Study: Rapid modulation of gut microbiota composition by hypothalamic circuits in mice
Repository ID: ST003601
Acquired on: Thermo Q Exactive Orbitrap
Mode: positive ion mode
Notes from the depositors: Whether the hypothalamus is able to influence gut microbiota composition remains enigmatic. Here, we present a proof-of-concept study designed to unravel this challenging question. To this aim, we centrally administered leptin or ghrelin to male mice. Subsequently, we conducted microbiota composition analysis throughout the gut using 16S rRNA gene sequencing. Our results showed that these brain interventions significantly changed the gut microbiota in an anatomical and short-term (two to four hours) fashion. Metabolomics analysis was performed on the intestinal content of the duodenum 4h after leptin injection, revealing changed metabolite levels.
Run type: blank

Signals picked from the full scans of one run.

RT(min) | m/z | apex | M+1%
25.20 | 195.0054 | 3.6e4 | -
25.20 | 268.9802 | 1.8e4 | -
25.20 | 152.0998 | 1.8e4 | -
25.20 | 158.0927 | 1.6e4 | -
25.25 | 81.0641 | 4.8e4 | -
25.25 | 91.0947 | 2.9e4 | -
25.25 | 144.9880 | 2.9e4 | -
25.25 | 239.0063 | 1.9e4 | -
25.25 | 167.9984 | 1.3e4 | -
25.25 | 200.9719 | 1.3e4 | -
25.31 | 131.1178 | 1.5e4 | -
25.36 | 136.0616 | 4.7e4 | -
25.36 | 144.9761 | 2.5e4 | -
25.36 | 304.1752 | 1.6e4 | -
25.36 | 242.0050 | 1.4e4 | -
25.41 | 118.0862 | 1.9e5 | -
25.41 | 225.2072 | 1.2e5 | -
25.41 | 88.1120 | 1.1e5 | -
25.41 | 191.9280 | 1.9e4 | -
25.41 | 248.9566 | 1.7e4 | -
25.41 | 338.8743 | 1.2e4 | -
25.41 | 170.1539 | 1.2e4 | -
25.47 | 96.0637 | 3.2e5 | -
25.47 | 131.1624 | 1.5e5 | -
25.47 | 134.0633 | 1.3e5 | -
25.47 | 82.0526 | 6.0e4 | -
25.47 | 196.0038 | 4.6e4 | -
25.47 | 95.0634 | 4.4e4 | -
25.47 | 192.1383 | 1.4e4 | -
25.47 | 109.5215 | 1.1e4 | -
25.52 | 66.0340 | 2.1e5 | -
25.52 | 154.9901 | 1.0e5 | -
25.52 | 136.0617 | 6.1e4 | -
25.52 | 142.9481 | 4.6e4 | -
25.52 | 140.9613 | 2.1e4 | -
25.52 | 151.0866 | 2.0e4 | -
25.52 | 232.1694 | 1.5e4 | -
25.52 | 165.0509 | 1.4e4 | -
25.52 | 214.9865 | 1.2e4 | -
25.58 | 97.9683 | 1.8e4 | -
25.58 | 112.1120 | 1.4e4 | -
25.58 | 205.9685 | 1.2e4 | -
25.63 | 251.9563 | 1.9e4 | -
25.63 | 95.0356 | 1.9e4 | -
25.63 | 240.0961 | 1.7e4 | -
25.63 | 183.9819 | 1.4e4 | -
25.68 | 84.0443 | 2.9e4 | -
25.68 | 196.1260 | 1.9e4 | -
25.68 | 160.1331 | 1.7e4 | -
25.68 | 133.1052 | 1.4e4 | -
25.74 | 170.1287 | 1.3e4 | -
25.79 | 208.9490 | 2.1e4 | -
25.79 | 362.8983 | 2.1e4 | -
25.79 | 137.1073 | 1.5e4 | -
25.79 | 196.9952 | 1.1e4 | -
25.84 | 181.9881 | 2.2e5 | -
25.84 | 82.0526 | 5.8e4 | -
25.84 | 81.0648 | 4.6e4 | -
25.84 | 144.9767 | 2.9e4 | -
25.84 | 157.1335 | 1.9e4 | -
25.84 | 83.0738 | 1.3e4 | -
25.84 | 166.1226 | 1.3e4 | -
25.84 | 158.9219 | 1.2e4 | -
25.90 | 123.9407 | 2.6e5 | -
25.90 | 119.0815 | 1.3e4 | -
25.90 | 170.9608 | 1.3e4 | -
25.95 | 152.1069 | 2.5e4 | -
25.95 | 284.9526 | 1.6e4 | -
25.95 | 74.0994 | 1.5e4 | -
25.95 | 82.0653 | 1.2e4 | -
26.01 | 136.0617 | 7.0e4 | -
26.01 | 74.0987 | 3.9e4 | -
26.01 | 240.0047 | 3.6e4 | -
26.01 | 227.9254 | 1.9e4 | -
26.01 | 378.8728 | 1.6e4 | -
26.01 | 137.9983 | 1.5e4 | -
26.06 | 60.0447 | 2.4e5 | -
26.06 | 183.9651 | 3.4e4 | -
26.06 | 92.0025 | 1.7e4 | -
26.06 | 253.8967 | 1.4e4 | -
26.11 | 83.0805 | 1.5e5 | -
26.11 | 153.0109 | 2.6e4 | -
26.11 | 65.0262 | 1.8e4 | -
26.11 | 252.8997 | 1.6e4 | -
26.11 | 355.8644 | 1.2e4 | -
26.17 | 198.9784 | 6.1e4 | -
26.17 | 82.0525 | 5.2e4 | -
26.17 | 95.0578 | 4.9e4 | -
26.17 | 196.0167 | 2.0e4 | -
26.17 | 160.0967 | 1.8e4 | -
26.22 | 154.1226 | 2.1e4 | -
26.22 | 108.0701 | 1.3e4 | -
26.33 | 69.0448 | 2.5e5 | -
26.33 | 134.0633 | 1.5e5 | -
26.33 | 83.0395 | 1.3e5 | -
26.33 | 61.0399 | 1.2e5 | -
26.33 | 294.2272 | 7.0e4 | -
26.33 | 190.1259 | 5.3e4 | -
26.33 | 102.0662 | 4.2e4 | -
26.33 | 250.9027 | 3.7e4 | -
26.33 | 126.0774 | 2.8e4 | -
26.33 | 84.0442 | 2.7e4 | -
26.33 | 134.0712 | 2.3e4 | -
26.33 | 215.9838 | 2.2e4 | -
26.33 | 242.0049 | 2.1e4 | -
26.33 | 222.9541 | 2.0e4 | -
26.33 | 112.0618 | 2.0e4 | -
26.33 | 118.1225 | 1.9e4 | -
26.33 | 237.0198 | 1.8e4 | -
26.33 | 132.0654 | 1.8e4 | -
26.33 | 149.9967 | 1.8e4 | -
26.33 | 149.0822 | 1.7e4 | -
26.33 | 196.1260 | 1.7e4 | -
26.33 | 166.1226 | 1.5e4 | -
26.33 | 152.0998 | 1.4e4 | -
26.33 | 191.8853 | 1.3e4 | -
26.38 | 216.0065 | 2.3e4 | -
26.38 | 223.0146 | 2.0e4 | -
26.38 | 153.0653 | 2.0e4 | -
26.38 | 202.1226 | 1.9e4 | -
26.38 | 174.0817 | 1.8e4 | -
26.38 | 126.1026 | 1.6e4 | -
26.38 | 238.0036 | 1.5e4 | -
26.38 | 100.0869 | 1.5e4 | -
26.38 | 386.8620 | 1.4e4 | -
26.38 | 184.9897 | 1.3e4 | -
26.43 | 301.8845 | 2.8e4 | -
26.43 | 170.1287 | 1.4e4 | -
26.49 | 81.0252 | 5.3e4 | -
26.49 | 73.0761 | 5.0e4 | -
26.49 | 131.0925 | 1.1e4 | -
26.54 | 277.9217 | 7.1e4 | -
26.54 | 83.0657 | 5.2e4 | -
26.54 | 293.8955 | 4.7e4 | -
26.54 | 134.9664 | 3.1e4 | -
26.54 | 227.9158 | 2.2e4 | -
26.54 | 105.0446 | 1.8e4 | -
26.54 | 252.8997 | 1.8e4 | -
26.54 | 81.0361 | 1.5e4 | -
26.54 | 168.0766 | 1.4e4 | -
26.54 | 234.9468 | 1.3e4 | -
26.54 | 182.0923 | 1.1e4 | -
26.59 | 60.0810 | 2.5e5 | -
26.59 | 111.0202 | 2.0e4 | -
26.59 | 224.9957 | 1.9e4 | -
26.59 | 369.9300 | 1.6e4 | -
26.59 | 141.9540 | 1.2e4 | -
26.65 | 240.0961 | 2.0e4 | -
26.65 | 119.0815 | 1.7e4 | -
26.65 | 65.0130 | 1.6e4 | -
26.70 | 64.0142 | 2.2e4 | -
26.75 | 192.9444 | 2.8e5 | -
26.75 | 83.0808 | 1.6e5 | -
26.75 | 136.0617 | 8.3e4 | -
26.75 | 238.0271 | 2.3e4 | -
26.75 | 233.9706 | 2.2e4 | -
26.75 | 156.1131 | 2.2e4 | -
26.75 | 85.0842 | 1.7e4 | -
26.75 | 88.0506 | 1.7e4 | -
26.75 | 158.9219 | 1.3e4 | -
26.81 | 226.9359 | 7.7e4 | -
26.81 | 234.9563 | 2.7e4 | -
26.81 | 123.9714 | 2.1e4 | -
26.81 | 224.8920 | 2.0e4 | -
26.81 | 109.5215 | 1.4e4 | -
26.81 | 142.0611 | 1.3e4 | -
26.81 | 225.9910 | 1.2e4 | -
26.81 | 184.9894 | 1.0e4 | -
26.86 | 226.9747 | 2.2e4 | -
26.86 | 266.8765 | 2.1e4 | -
26.86 | 83.0450 | 2.1e4 | -
26.86 | 100.0722 | 1.9e4 | -
26.86 | 133.0612 | 1.3e4 | -
26.86 | 89.0595 | 1.1e4 | -
26.86 | 331.9151 | 1.0e4 | -
26.92 | 82.0526 | 7.2e4 | -
26.92 | 181.8992 | 3.3e4 | -
26.92 | 274.8656 | 2.6e4 | -
26.92 | 81.0516 | 1.8e4 | -
26.92 | 301.2045 | 1.6e4 | -
26.92 | 200.9719 | 1.5e4 | -
26.92 | 172.1078 | 1.5e4 | -
26.92 | 150.1277 | 1.3e4 | -
26.92 | 131.5334 | 1.2e4 | -
26.92 | 158.0811 | 1.0e4 | -
26.97 | 66.0340 | 2.3e5 | -
26.97 | 81.0473 | 1.4e5 | -
26.97 | 208.9183 | 1.1e5 | -
26.97 | 125.9388 | 3.0e4 | -
26.97 | 311.9133 | 2.3e4 | -
26.97 | 144.9774 | 2.2e4 | -
26.97 | 167.0815 | 1.6e4 | -
26.97 | 608.3839 | 1.4e4 | -
26.97 | 292.9055 | 1.3e4 | -
26.97 | 145.0288 | 9.3e3 | -
27.02 | 60.0447 | 2.6e5 | -
27.02 | 110.0200 | 1.2e5 | -
27.02 | 167.9223 | 2.7e4 | -
27.02 | 216.0202 | 2.4e4 | -
27.02 | 342.9305 | 2.3e4 | -
27.02 | 247.8467 | 2.2e4 | -
27.02 | 97.9683 | 2.0e4 | -
27.02 | 213.9486 | 1.9e4 | -
27.02 | 248.9565 | 1.7e4 | -
27.02 | 166.1225 | 1.6e4 | -
27.02 | 232.8809 | 1.4e4 | -
27.02 | 114.0549 | 1.3e4 | -
27.02 | 87.0635 | 1.2e4 | -
27.02 | 169.0606 | 1.2e4 | -
27.08 | 83.0397 | 1.4e5 | -
27.08 | 141.9581 | 1.0e5 | -
27.08 | 199.9170 | 5.9e4 | -
27.08 | 257.9336 | 4.7e4 | -
27.08 | 144.9761 | 2.8e4 | -
27.08 | 151.0866 | 1.9e4 | -
27.08 | 328.9042 | 1.8e4 | -
27.08 | 202.1437 | 1.3e4 | -
27.08 | 196.9952 | 1.0e4 | -
27.13 | 238.0037 | 1.4e4 | -
27.24 | 105.9533 | 5.5e4 | -
27.24 | 249.8437 | 2.5e4 | -
27.29 | 66.0340 | 2.5e5 | -
27.29 | 83.0808 | 1.3e5 | -
27.29 | 240.9435 | 9.2e4 | -
27.29 | 136.0617 | 8.8e4 | -
27.29 | 165.9254 | 8.4e4 | -
27.29 | 242.9405 | 2.7e4 | -
27.35 | 134.0633 | 1.2e5 | -
27.35 | 83.0733 | 3.0e4 | -
27.35 | 108.0807 | 2.6e4 | -
27.35 | 254.1597 | 1.9e4 | -
27.35 | 372.8660 | 1.8e4 | -
27.35 | 154.1226 | 1.8e4 | -
27.35 | 158.9640 | 1.7e4 | -
27.35 | 156.1019 | 1.3e4 | -
27.35 | 225.9197 | 1.2e4 | -
27.40 | 83.0802 | 1.4e5 | -
27.40 | 106.0862 | 5.9e4 | -
27.40 | 92.0706 | 4.7e4 | -
27.40 | 62.0603 | 4.3e4 | -
27.40 | 119.0815 | 3.1e4 | -
27.40 | 170.0923 | 2.3e4 | -
27.40 | 131.9779 | 1.4e4 | -
27.40 | 178.9906 | 1.2e4 | -
27.46 | 123.0997 | 2.0e4 | -
27.46 | 190.0198 | 1.9e4 | -
27.46 | 300.9972 | 1.6e4 | -
27.56 | 95.0646 | 4.9e4 | -
27.56 | 159.0742 | 1.4e4 | -
27.62 | 115.1229 | 2.1e4 | -
27.62 | 157.1334 | 1.7e4 | -
27.62 | 331.9144 | 1.6e4 | -
27.62 | 420.8544 | 1.1e4 | -
27.67 | 82.0526 | 6.7e4 | -
27.72 | 83.0397 | 1.3e5 | -
27.72 | 134.0633 | 1.2e5 | -
27.72 | 122.0712 | 9.2e4 | -
27.72 | 145.0971 | 6.2e4 | -
27.72 | 154.0974 | 5.8e4 | -
27.72 | 136.0869 | 5.0e4 | -
27.72 | 157.0971 | 5.0e4 | -
27.72 | 218.9810 | 4.9e4 | -
27.72 | 130.0974 | 4.9e4 | -
27.72 | 142.0975 | 4.5e4 | -
27.72 | 159.1127 | 3.7e4 | -
27.72 | 166.0974 | 3.6e4 | -
27.72 | 152.0817 | 3.6e4 | -
27.72 | 171.1127 | 3.3e4 | -
27.72 | 133.0970 | 3.0e4 | -
27.72 | 156.1131 | 3.0e4 | -
27.72 | 138.1025 | 2.8e4 | -
27.72 | 168.1130 | 2.6e4 | -
27.72 | 144.1131 | 2.5e4 | -
27.72 | 184.1080 | 2.3e4 | -
27.72 | 152.1181 | 2.2e4 | -
27.72 | 172.1079 | 2.2e4 | -
27.72 | 137.0821 | 2.1e4 | -
27.72 | 158.0926 | 2.1e4 | -
27.72 | 150.0912 | 2.0e4 | -
27.72 | 187.1076 | 1.9e4 | -
27.72 | 126.1025 | 1.9e4 | -
27.72 | 147.0763 | 1.9e4 | -
27.72 | 185.1284 | 1.8e4 | -
27.72 | 160.0968 | 1.8e4 | -
27.72 | 174.9926 | 1.8e4 | -
27.72 | 180.1130 | 1.8e4 | -
27.72 | 173.1284 | 1.7e4 | -
27.72 | 148.0868 | 1.7e4 | -
27.72 | 160.1331 | 1.6e4 | -
27.72 | 261.1305 | 1.6e4 | -
27.72 | 174.1124 | 1.5e4 | -
27.72 | 150.1025 | 1.5e4 | -
27.72 | 167.0927 | 1.5e4 | -
27.72 | 200.9718 | 1.4e4 | -
27.72 | 112.1120 | 1.4e4 | -
27.78 | 95.0571 | 6.7e4 | -
27.78 | 155.1177 | 3.4e4 | -
27.78 | 75.0935 | 2.8e4 | -
27.78 | 134.1175 | 2.2e4 | -
27.78 | 155.0926 | 1.8e4 | -
27.78 | 182.0924 | 1.8e4 | -
27.78 | 168.0767 | 1.6e4 | -
27.78 | 161.0919 | 1.5e4 | -
27.78 | 128.0899 | 1.4e4 | -
27.83 | 236.9068 | 1.4e4 | -
27.83 | 131.1559 | 1.4e4 | -
27.83 | 223.0146 | 1.4e4 | -
27.88 | 81.0486 | 5.3e4 | -
27.88 | 131.0426 | 3.8e4 | -
27.88 | 127.0613 | 1.7e4 | -
27.88 | 91.0416 | 1.4e4 | -
27.94 | 103.9551 | 1.4e5 | -
27.94 | 120.1018 | 7.9e4 | -
27.94 | 82.0526 | 7.9e4 | -
27.94 | 330.9155 | 2.3e4 | -
27.94 | 242.9097 | 2.3e4 | -
27.94 | 83.0759 | 2.1e4 | -
27.94 | 108.0574 | 1.9e4 | -
27.94 | 169.1334 | 1.2e4 | -
27.99 | 267.9624 | 6.9e4 | -
27.99 | 182.9766 | 1.5e4 | -
27.99 | 224.9883 | 1.4e4 | -
27.99 | 183.1127 | 1.4e4 | -
27.99 | 166.1225 | 1.3e4 | -
28.04 | 83.0803 | 1.7e5 | -
28.04 | 207.9505 | 1.2e4 | -
28.04 | 141.0769 | 9.9e3 | -
28.10 | 141.1134 | 3.2e5 | -
28.10 | 60.0446 | 1.5e5 | -
28.10 | 345.9050 | 3.9e4 | -
28.10 | 144.9763 | 2.9e4 | -
28.10 | 238.9707 | 2.1e4 | -
28.10 | 144.1746 | 2.1e4 | -
28.10 | 188.9784 | 2.1e4 | -
28.10 | 355.8754 | 1.9e4 | -
28.10 | 137.1073 | 1.7e4 | -
28.10 | 173.9564 | 1.7e4 | -
28.10 | 80.0450 | 1.5e4 | -
28.10 | 118.1225 | 1.4e4 | -
28.10 | 205.9685 | 1.4e4 | -
28.10 | 150.1276 | 1.1e4 | -
28.15 | 120.0556 | 2.5e5 | -
28.15 | 180.9897 | 1.5e5 | -
28.15 | 183.9888 | 1.2e5 | -
28.15 | 136.0617 | 1.1e5 | -
28.15 | 201.9908 | 1.1e5 | -
28.15 | 328.9148 | 9.9e4 | -
28.15 | 134.0633 | 9.1e4 | -
28.15 | 299.9123 | 9.1e4 | -
28.15 | 82.0525 | 8.1e4 | -
28.15 | 250.9723 | 7.3e4 | -
28.15 | 96.0574 | 6.7e4 | -
28.15 | 171.9928 | 6.0e4 | -
28.15 | 313.9280 | 3.7e4 | -
28.15 | 191.9620 | 3.2e4 | -
28.15 | 226.9747 | 2.8e4 | -
28.15 | 243.0172 | 2.6e4 | -
28.15 | 326.9196 | 2.3e4 | -
28.15 | 130.1640 | 2.1e4 | -
28.15 | 170.1286 | 1.9e4 | -
28.15 | 222.9540 | 1.8e4 | -
28.15 | 146.0811 | 1.8e4 | -
28.15 | 151.0865 | 1.7e4 | -
28.15 | 136.9999 | 1.7e4 | -
28.15 | 97.0670 | 1.6e4 | -
28.15 | 224.0833 | 1.3e4 | -
28.15 | 225.9197 | 1.3e4 | -
28.15 | 164.1069 | 1.2e4 | -
28.21 | 66.0340 | 2.3e5 | -
28.21 | 260.0072 | 2.7e4 | -
28.21 | 101.1073 | 1.9e4 | -
28.21 | 201.9141 | 1.8e4 | -
28.21 | 168.1019 | 1.5e4 | -
28.21 | 153.0109 | 1.4e4 | -
28.21 | 165.1022 | 1.4e4 | -
28.21 | 61.0844 | 1.4e4 | -
28.31 | 158.9480 | 5.3e4 | -
28.31 | 822.7511 | 1.8e4 | -
28.31 | 190.0196 | 1.3e4 | -
28.37 | 82.0526 | 7.7e4 | -
28.42 | 144.9882 | 3.1e4 | -
28.42 | 100.0869 | 1.5e4 | -
28.42 | 181.9925 | 1.1e4 | -
28.48 | 66.0340 | 2.1e5 | -
28.48 | 81.0525 | 1.5e4 | -
28.48 | 146.0923 | 1.5e4 | -
28.48 | 121.0395 | 1.2e4 | -
28.48 | 780.3414 | 1.1e4 | -
28.48 | 384.3465 | 1.1e4 | -
28.53 | 95.0642 | 4.7e4 | -
28.53 | 242.0048 | 3.2e4 | -
28.53 | 91.0416 | 1.9e4 | -
28.58 | 156.1019 | 1.6e4 | -
28.58 | 168.0766 | 1.6e4 | -
28.58 | 202.1436 | 1.2e4 | -
28.64 | 167.0926 | 1.7e4 | -
28.64 | 848.7674 | 1.7e4 | -
28.64 | 183.9818 | 1.6e4 | -
28.69 | 120.0556 | 2.6e5 | -
28.69 | 83.0399 | 1.6e5 | 11
